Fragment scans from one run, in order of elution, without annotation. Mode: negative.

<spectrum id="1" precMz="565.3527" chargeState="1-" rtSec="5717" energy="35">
<peak_mz>505.381 547.235 270.189 271.322 469.465 477.549 529.334 548.075 269.272 520.504 293.072 285.091 521.201 511.483 365.307 518.615 409.244 519.516</peak_mz>
<rel>100 97 95 94 65 64 54 52 51 41 41 40 38 32 28 25 24 20</rel>
</spectrum>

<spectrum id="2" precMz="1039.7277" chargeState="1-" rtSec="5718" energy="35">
<peak_mz>541.593 1021.285 626.229 469.229 977.913 995.721 667.379 999.589 949.516 569.972 752.639 769.308 821.547 1007.779 867.077 807.441 1022.868 581.833</peak_mz>
<rel>100 75 75 66 65 61 57 56 50 50 47 41 41 40 33 31 27 24</rel>
</spectrum>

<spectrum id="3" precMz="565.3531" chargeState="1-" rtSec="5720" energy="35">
<peak_mz>547.399 519.358 269.244 271.085 503.418 491.455 285.262 239.209 507.065 545.773 413.315 299.195 473.215 407.358 441.058 403.436 409.416 529.196</peak_mz>
<rel>100 92 55 45 43 42 32 31 30 25 24 23 22 21 20 20 20 18</rel>
</spectrum>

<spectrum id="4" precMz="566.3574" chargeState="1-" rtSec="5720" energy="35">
<peak_mz>506.387 548.518 530.880 520.628 500.501 448.413 507.895 521.794 203.819 508.534 480.284 494.558 398.959 520.026 522.487 296.279 439.726 371.363</peak_mz>
<rel>100 97 74 52 23 22 22 18 16 16 14 13 12 12 11 9 8 8</rel>
</spectrum>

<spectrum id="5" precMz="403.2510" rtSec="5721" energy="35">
<peak_mz>385.281 387.408 359.187 339.338 151.133 302.747 357.402 148.972 153.171 259.221 375.122 376.168 261.028 374.159 277.294 371.235 289.007</peak_mz>
<rel>100 69 36 19 12 10 9 8 7 7 7 6 6 5 5 4 4</rel>
</spectrum>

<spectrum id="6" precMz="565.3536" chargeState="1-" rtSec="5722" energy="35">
<peak_mz>547.415 269.102 501.235 505.403 519.424 521.040 270.201 271.048 312.003 491.377 311.194 358.017 447.107 511.261 407.450 317.059 548.455 445.519</peak_mz>
<rel>100 96 50 47 40 34 33 29 27 27 21 19 18 18 18 13 11 11</rel>
</spectrum>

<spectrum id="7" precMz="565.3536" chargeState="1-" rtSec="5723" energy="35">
<peak_mz>520.479 506.303 548.019 548.624 314.005 275.009 524.305 530.379 522.340 269.063 342.244 478.583 474.261 538.392 411.453 340.383 536.324 281.074</peak_mz>
<rel>100 86 32 30 25 25 23 20 20 18 17 16 15 15 14 13 12 12</rel>
</spectrum>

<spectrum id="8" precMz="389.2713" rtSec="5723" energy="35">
<peak_mz>371.299 372.315 373.428</peak_mz>
<rel>100 14 13</rel>
</spectrum>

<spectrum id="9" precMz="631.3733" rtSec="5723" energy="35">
<peak_mz>279.293 585.208 614.266 369.256 563.422</peak_mz>
<rel>100 12 9 9 7</rel>
</spectrum>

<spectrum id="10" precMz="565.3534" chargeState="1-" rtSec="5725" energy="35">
<peak_mz>506.475 270.088 522.752 537.835 470.287 520.454 529.679 532.982 414.056 339.957 271.162 476.359 531.034 467.288 284.115 337.704 531.758 442.756</peak_mz>
<rel>100 77 72 56 54 47 43 41 39 38 37 36 32 32 29 29 27 27</rel>
</spectrum>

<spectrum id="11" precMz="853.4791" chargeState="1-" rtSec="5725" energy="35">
<peak_mz>807.364 809.709 522.565 523.295 515.465 791.078 784.520 835.736 655.269 763.083 445.135 677.736 792.776 708.637 793.503 554.483 556.493 635.544</peak_mz>
<rel>100 62 32 23 22 22 22 20 12 10 10 10 10 9 8 8 8 7</rel>
</spectrum>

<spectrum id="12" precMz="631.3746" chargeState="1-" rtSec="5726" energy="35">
<peak_mz>279.213 614.332 613.516 587.494 612.609 563.353 599.308 559.608 369.185 584.839</peak_mz>
<rel>100 17 9 6 6 5 5 5 4 4</rel>
</spectrum>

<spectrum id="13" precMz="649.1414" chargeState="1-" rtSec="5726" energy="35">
<peak_mz>604.807 605.476 631.563 619.692 603.710 555.487 630.575 621.622 633.302 640.242 646.873 594.714 291.044 587.820 437.454 607.134 585.925 366.308</peak_mz>
<rel>100 87 38 22 22 18 17 15 14 14 14 14 14 11 10 10 10 9</rel>
</spectrum>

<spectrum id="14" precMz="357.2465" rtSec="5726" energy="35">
<peak_mz>339.254 341.358 299.266 323.353 257.111 229.265 201.116 271.120 215.201</peak_mz>
<rel>100 12 12 8 8 7 6 5 5</rel>
</spectrum>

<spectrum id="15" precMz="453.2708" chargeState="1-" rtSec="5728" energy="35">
<peak_mz>407.356 435.012</peak_mz>
<rel>100 5</rel>
</spectrum>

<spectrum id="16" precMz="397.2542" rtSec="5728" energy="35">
<peak_mz>379.147 325.375 353.085 380.116 327.320 355.367 352.274 291.352 359.238 361.433 356.105 339.890 312.664 369.211 255.150 145.007 365.374 362.086</peak_mz>
<rel>100 35 33 20 18 14 14 13 13 11 10 9 9 7 7 6 6 5</rel>
</spectrum>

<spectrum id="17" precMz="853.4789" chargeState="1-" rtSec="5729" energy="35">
<peak_mz>807.593 806.525 809.687 835.450 808.645 817.246 626.636 523.222 735.123 834.511 725.940 551.263 757.222 521.606 707.360 810.727 480.469 522.238</peak_mz>
<rel>100 89 83 76 71 62 57 43 32 31 27 27 25 25 23 23 21 20</rel>
</spectrum>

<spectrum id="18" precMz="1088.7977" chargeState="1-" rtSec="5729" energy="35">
<peak_mz>1043.700 759.566 1071.962 1070.854 771.770 1031.211 1045.188 728.381 1074.814 881.210 1024.655 758.590 419.448 953.775 481.302 877.569 837.112 819.669</peak_mz>
<rel>100 61 41 22 15 13 13 13 12 9 8 7 7 7 7 6 6 5</rel>
</spectrum>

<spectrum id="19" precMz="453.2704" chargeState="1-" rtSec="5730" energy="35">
<peak_mz>407.331 435.159</peak_mz>
<rel>100 6</rel>
</spectrum>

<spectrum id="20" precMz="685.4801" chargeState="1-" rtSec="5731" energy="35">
<peak_mz>279.301 255.275 423.336 447.310</peak_mz>
<rel>100 37 11 4</rel>
</spectrum>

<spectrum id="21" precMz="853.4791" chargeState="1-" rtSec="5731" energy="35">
<peak_mz>807.302 809.619 806.469 817.550 810.685 816.729 523.510 834.452 357.054 763.666 481.041 593.454 832.967 792.786 753.463 835.121 393.128 522.465</peak_mz>
<rel>100 78 57 35 30 23 19 17 15 14 12 10 9 9 9 9 9 8</rel>
</spectrum>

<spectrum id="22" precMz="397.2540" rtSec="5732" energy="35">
<peak_mz>343.394 353.318 380.005 351.086 361.128 379.217 327.106 267.163 354.301 220.952 291.260 333.282 357.253 351.710 307.078</peak_mz>
<rel>100 38 26 13 13 12 10 8 8 6 6 6 5 5 4</rel>
</spectrum>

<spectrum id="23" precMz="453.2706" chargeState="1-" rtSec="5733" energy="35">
<peak_mz>407.359 435.014</peak_mz>
<rel>100 4</rel>
</spectrum>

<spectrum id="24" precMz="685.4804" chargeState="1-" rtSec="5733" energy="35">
<peak_mz>279.325 255.224 423.517 666.897 447.313</peak_mz>
<rel>100 35 9 4 4</rel>
</spectrum>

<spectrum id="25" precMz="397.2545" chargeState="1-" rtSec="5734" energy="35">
<peak_mz>379.244 353.257 343.350 325.326 355.864 369.022 312.856 380.103 339.260 351.116 352.111 209.012 203.107 312.255 361.242 309.370 362.117 152.866</peak_mz>
<rel>100 58 48 32 17 12 12 12 10 9 8 7 7 6 6 6 5 5</rel>
</spectrum>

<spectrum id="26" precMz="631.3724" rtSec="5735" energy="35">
<peak_mz>279.223 614.436 585.377 613.235 527.489 479.478 353.240 537.724</peak_mz>
<rel>100 13 12 10 7 6 6 5</rel>
</spectrum>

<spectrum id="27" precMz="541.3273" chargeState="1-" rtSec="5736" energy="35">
<peak_mz>481.362 523.522</peak_mz>
<rel>100 12</rel>
</spectrum>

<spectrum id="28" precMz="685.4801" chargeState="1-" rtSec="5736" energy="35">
<peak_mz>255.243 423.479 667.233 676.261 501.238 631.711 447.420 625.370 669.135 668.104 454.061 638.673 640.127 521.484 485.086 641.739 463.469 596.787</peak_mz>
<rel>100 68 14 13 10 9 9 9 8 8 8 7 6 5 5 5 5 4</rel>
</spectrum>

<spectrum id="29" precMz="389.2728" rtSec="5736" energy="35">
<peak_mz>371.316 373.385 372.366</peak_mz>
<rel>100 12 11</rel>
</spectrum>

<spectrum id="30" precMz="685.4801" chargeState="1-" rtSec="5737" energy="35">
<peak_mz>279.310 280.341 255.236 668.177 423.431 669.066 424.212 444.154 642.016 625.399</peak_mz>
<rel>100 70 45 25 11 7 6 5 5 4</rel>
</spectrum>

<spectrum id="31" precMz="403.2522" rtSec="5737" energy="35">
<peak_mz>385.448 387.457 339.323 371.388 359.327 367.420 318.991 357.395 273.287 323.371 148.977 362.253 134.871 347.150 255.133 265.318</peak_mz>
<rel>100 71 34 21 20 17 12 11 9 8 6 6 5 5 4 4</rel>
</spectrum>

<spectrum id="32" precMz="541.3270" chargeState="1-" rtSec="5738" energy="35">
<peak_mz>481.380 523.404</peak_mz>
<rel>100 9</rel>
</spectrum>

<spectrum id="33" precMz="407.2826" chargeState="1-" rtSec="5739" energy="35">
<peak_mz>389.356 343.392</peak_mz>
<rel>100 8</rel>
</spectrum>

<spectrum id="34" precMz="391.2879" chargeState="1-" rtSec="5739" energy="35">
<peak_mz>345.209 373.314 327.254 337.189 347.095 375.243 374.376</peak_mz>
<rel>100 93 33 13 11 6 5</rel>
</spectrum>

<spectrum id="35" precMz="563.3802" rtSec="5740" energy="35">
<peak_mz>269.072 431.225 517.119 270.099 425.477 443.328</peak_mz>
<rel>100 27 11 9 8 8</rel>
</spectrum>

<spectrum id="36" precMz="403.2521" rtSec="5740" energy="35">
<peak_mz>385.396 387.466 384.414 357.086 233.216 359.349 360.050 229.213 148.925 334.063 341.410 331.143 234.967 189.097 259.196 267.267 371.457 316.036</peak_mz>
<rel>100 71 35 25 21 20 17 15 12 10 9 9 9 7 6 6 5 5</rel>
</spectrum>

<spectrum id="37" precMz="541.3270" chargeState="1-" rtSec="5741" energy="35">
<peak_mz>481.402 523.354 494.959</peak_mz>
<rel>100 17 6</rel>
</spectrum>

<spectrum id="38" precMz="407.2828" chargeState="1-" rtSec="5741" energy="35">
<peak_mz>389.378 343.344</peak_mz>
<rel>100 11</rel>
</spectrum>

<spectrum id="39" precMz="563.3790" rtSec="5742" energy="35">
<peak_mz>269.072 431.303 517.154 425.414 270.162</peak_mz>
<rel>100 12 11 7 6</rel>
</spectrum>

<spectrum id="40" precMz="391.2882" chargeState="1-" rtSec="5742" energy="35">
<peak_mz>373.193 345.184 327.246 337.375 374.169 347.119</peak_mz>
<rel>100 96 20 16 8 7</rel>
</spectrum>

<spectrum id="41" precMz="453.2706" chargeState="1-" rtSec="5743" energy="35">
<peak_mz>408.426 407.296</peak_mz>
<rel>100 10</rel>
</spectrum>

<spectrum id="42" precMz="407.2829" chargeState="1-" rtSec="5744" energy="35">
<peak_mz>389.340 343.322</peak_mz>
<rel>100 9</rel>
</spectrum>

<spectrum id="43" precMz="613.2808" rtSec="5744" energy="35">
<peak_mz>451.270 595.213 341.088 569.456 566.760 316.225 538.554 486.068 447.452 556.462 540.141 598.302 527.504 524.466 419.404 193.106 323.065 282.271</peak_mz>
<rel>100 28 18 18 15 13 13 9 9 9 8 8 8 7 7 7 6 6</rel>
</spectrum>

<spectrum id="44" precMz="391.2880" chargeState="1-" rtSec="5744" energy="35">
<peak_mz>345.256 373.442 327.393 337.304 375.996 371.279</peak_mz>
<rel>100 67 14 10 8 6</rel>
</spectrum>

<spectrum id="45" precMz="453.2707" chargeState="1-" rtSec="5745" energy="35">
<peak_mz>408.338 407.423 436.128</peak_mz>
<rel>100 9 5</rel>
</spectrum>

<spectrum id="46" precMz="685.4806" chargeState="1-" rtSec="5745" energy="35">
<peak_mz>279.290 280.333 668.250 423.320 602.091 669.279 256.289</peak_mz>
<rel>100 51 21 13 6 5 5</rel>
</spectrum>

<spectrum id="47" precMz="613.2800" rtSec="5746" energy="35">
<peak_mz>451.472 577.286 569.377 595.394 567.313 494.431 551.414 477.899 363.217 566.564 236.116 373.829 341.146 192.926 273.193 581.264 293.308 305.047</peak_mz>
<rel>100 51 41 30 21 20 19 16 13 13 12 12 11 11 9 9 8 8</rel>
</spectrum>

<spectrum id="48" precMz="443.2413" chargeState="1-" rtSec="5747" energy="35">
<peak_mz>387.305 425.347 292.947 369.348 399.405 353.375 424.490 407.418 260.996 413.277 390.439 388.676 426.019 295.249 383.268 371.297 297.131 359.206</peak_mz>
<rel>100 92 55 47 44 43 39 29 21 20 16 16 16 16 16 14 13 12</rel>
</spectrum>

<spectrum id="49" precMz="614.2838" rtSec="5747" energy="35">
<peak_mz>596.222 341.096 451.461 567.817 407.339 378.323 569.607 452.397 584.424 440.365 420.174 586.634 511.335 537.628 366.074 351.367 533.305 446.131</peak_mz>
<rel>100 93 83 58 44 43 41 37 33 30 30 28 28 27 27 26 26 25</rel>
</spectrum>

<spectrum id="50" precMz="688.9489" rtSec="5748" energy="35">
<peak_mz>581.084 642.589 670.507</peak_mz>
<rel>100 35 11</rel>
</spectrum>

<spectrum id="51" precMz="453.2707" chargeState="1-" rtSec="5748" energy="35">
<peak_mz>408.321 407.497 435.943</peak_mz>
<rel>100 17 6</rel>
</spectrum>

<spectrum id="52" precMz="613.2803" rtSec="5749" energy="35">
<peak_mz>451.327 569.369 407.172 341.104 595.228 478.818 583.536 423.395 582.860 419.381 193.091 457.336 570.209 465.299 559.544 567.143 561.664 320.939</peak_mz>
<rel>100 63 46 43 38 31 25 24 22 22 20 17 17 16 15 14 14 13</rel>
</spectrum>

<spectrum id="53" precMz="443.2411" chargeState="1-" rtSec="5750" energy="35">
<peak_mz>387.373 407.296 425.186 261.192 399.431 381.268 293.263 287.229 324.202 291.168 371.324 413.223 335.337 400.092 368.211 422.190 427.437 405.348</peak_mz>
<rel>100 90 44 36 28 22 20 18 15 15 15 15 13 13 12 12 12 11</rel>
</spectrum>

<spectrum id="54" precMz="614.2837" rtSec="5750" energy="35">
<peak_mz>451.322 595.657 407.277 568.133 193.027 452.389 388.387 546.296 391.306 483.765 419.336 549.403 471.317 542.527 303.037 594.919 489.472 280.170</peak_mz>
<rel>100 84 56 36 34 32 29 28 27 24 23 20 20 19 19 19 18 18</rel>
</spectrum>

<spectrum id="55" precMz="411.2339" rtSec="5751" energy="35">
<peak_mz>339.412 392.249 393.332 367.043 357.101 281.305 391.417 390.393 396.354 352.912 371.024 367.674 394.936 344.144 341.082 321.299 317.157 394.114</peak_mz>
<rel>100 89 60 42 26 20 14 14 13 9 7 7 7 6 6 5 5 5</rel>
</spectrum>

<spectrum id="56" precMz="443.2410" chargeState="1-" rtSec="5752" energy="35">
<peak_mz>387.457 407.322 353.406 425.014 292.961 389.419 413.337 381.275 415.210 259.131 261.182 399.210 397.149 312.327 369.261 388.379 395.249 339.156</peak_mz>
<rel>100 56 45 40 28 28 25 21 19 18 16 16 16 15 15 15 12 12</rel>
</spectrum>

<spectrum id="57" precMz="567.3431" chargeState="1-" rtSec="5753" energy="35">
<peak_mz>507.419 549.071 523.358 550.364 506.788 354.995</peak_mz>
<rel>100 13 13 11 6 5</rel>
</spectrum>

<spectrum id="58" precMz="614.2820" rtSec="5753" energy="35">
<peak_mz>595.993 341.025 392.406 297.137 597.259 407.438 586.306 569.531 419.153 568.075 451.247 542.688 489.131 368.037 487.424 475.307 580.229 388.477</peak_mz>
<rel>100 47 34 30 29 29 29 26 25 20 19 19 19 16 16 14 13 13</rel>
</spectrum>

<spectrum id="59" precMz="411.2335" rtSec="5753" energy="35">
<peak_mz>339.336 393.466 390.309 367.294 357.368 347.122 395.304 343.120 258.170 192.163 364.989 353.024 330.311 369.272 259.097 387.194 198.889 269.259</peak_mz>
<rel>100 46 43 42 36 16 15 14 12 12 10 10 8 8 6 6 6 4</rel>
</spectrum>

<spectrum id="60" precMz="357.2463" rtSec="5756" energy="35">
<peak_mz>339.255 341.395 299.258 199.119</peak_mz>
<rel>100 22 5 4</rel>
</spectrum>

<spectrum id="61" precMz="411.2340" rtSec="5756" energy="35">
<peak_mz>339.401 393.141 391.170 365.244 281.194 357.432 375.091 368.279 396.181 263.204 388.691 393.776 395.419 195.205 353.041 349.413 394.471 390.382</peak_mz>
<rel>100 77 25 16 15 15 11 11 9 7 7 7 6 5 5 5 5 4</rel>
</spectrum>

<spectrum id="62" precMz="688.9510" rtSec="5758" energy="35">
<peak_mz>581.145 642.800 670.954</peak_mz>
<rel>100 19 6</rel>
</spectrum>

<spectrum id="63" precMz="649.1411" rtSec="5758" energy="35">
<peak_mz>605.119 631.574 630.696 605.785 603.023 505.237 613.498 615.288 607.444 593.459 591.388 643.062 537.333 285.321 569.850 275.206 550.025 392.313</peak_mz>
<rel>100 65 55 35 33 24 20 18 15 15 15 14 13 12 11 11 10 10</rel>
</spectrum>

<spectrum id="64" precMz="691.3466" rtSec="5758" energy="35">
<peak_mz>673.158 654.830 591.419 418.465 336.306 461.935 583.210 575.326 525.276 663.291 557.457 493.236 662.527 531.305 349.071 644.473 633.761 629.497</peak_mz>
<rel>100 30 27 24 22 20 17 16 14 13 13 13 13 12 12 12 11 11</rel>
</spectrum>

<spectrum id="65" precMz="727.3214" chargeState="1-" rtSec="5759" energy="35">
<peak_mz>709.153 581.150 662.931 643.055 587.148 427.381 667.382 671.424 708.373 397.181 700.321 474.133 605.376 650.698 371.165 323.291 710.171 624.992</peak_mz>
<rel>100 71 61 47 47 45 45 40 34 31 28 28 26 25 25 25 25 24</rel>
</spectrum>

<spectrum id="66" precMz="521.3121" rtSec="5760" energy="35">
<peak_mz>447.436 429.387 361.332 503.499 467.463 502.812 477.308 505.470 175.120</peak_mz>
<rel>100 47 13 13 12 7 6 6 5</rel>
</spectrum>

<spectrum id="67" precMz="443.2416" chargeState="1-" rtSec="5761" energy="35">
<peak_mz>381.064 401.272 426.901 388.260 399.263 409.491 427.857 389.266 402.425 408.372 335.402 400.400 407.358 417.436 429.268 193.005 353.363 438.391</peak_mz>
<rel>100 56 26 22 18 17 14 14 10 8 8 7 7 7 7 6 6 5</rel>
</spectrum>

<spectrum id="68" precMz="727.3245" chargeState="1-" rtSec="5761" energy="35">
<peak_mz>682.831 675.284 709.391 708.707 710.097 551.489 680.682 371.405 643.196 655.587 621.725 427.384 683.665 549.370 585.187 599.472 603.524 517.487</peak_mz>
<rel>100 87 70 53 38 32 30 27 27 27 26 25 23 22 21 20 20 19</rel>
</spectrum>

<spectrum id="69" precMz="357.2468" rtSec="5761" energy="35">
<peak_mz>339.262 341.306 285.222 313.007 323.373 201.015</peak_mz>
<rel>100 13 10 6 6 4</rel>
</spectrum>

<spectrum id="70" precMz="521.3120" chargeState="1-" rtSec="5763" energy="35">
<peak_mz>447.357 429.438 503.531 467.463 506.446 502.789</peak_mz>
<rel>100 55 12 8 5 5</rel>
</spectrum>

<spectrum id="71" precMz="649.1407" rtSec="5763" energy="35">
<peak_mz>605.326 631.363 594.709 604.578 630.635 610.519 569.538 635.000 573.229 612.542 410.384 548.791 420.895 587.626 589.191 629.615 613.331 602.915</peak_mz>
<rel>100 47 31 22 19 14 12 11 10 10 10 10 9 9 9 8 7 7</rel>
</spectrum>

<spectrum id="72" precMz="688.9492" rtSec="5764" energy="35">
<peak_mz>581.012 642.611 381.088 644.473</peak_mz>
<rel>100 33 5 4</rel>
</spectrum>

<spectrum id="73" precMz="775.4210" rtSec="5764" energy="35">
<peak_mz>731.470 757.630 728.683 483.541</peak_mz>
<rel>100 7 6 5</rel>
</spectrum>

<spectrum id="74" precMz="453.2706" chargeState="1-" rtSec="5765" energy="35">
<peak_mz>407.341 435.229</peak_mz>
<rel>100 4</rel>
</spectrum>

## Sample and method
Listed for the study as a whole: Petroselinum crispum, blank sample
Mass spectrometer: LTQ-FT (Thermo Fisher Scientific)
This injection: organism: Petroselinum crispum; treatment: cultivation shelf grown, 15N labeled; cultivar: Paramount; tissue: root
Project: LC-MS analysis of parsley
Accession: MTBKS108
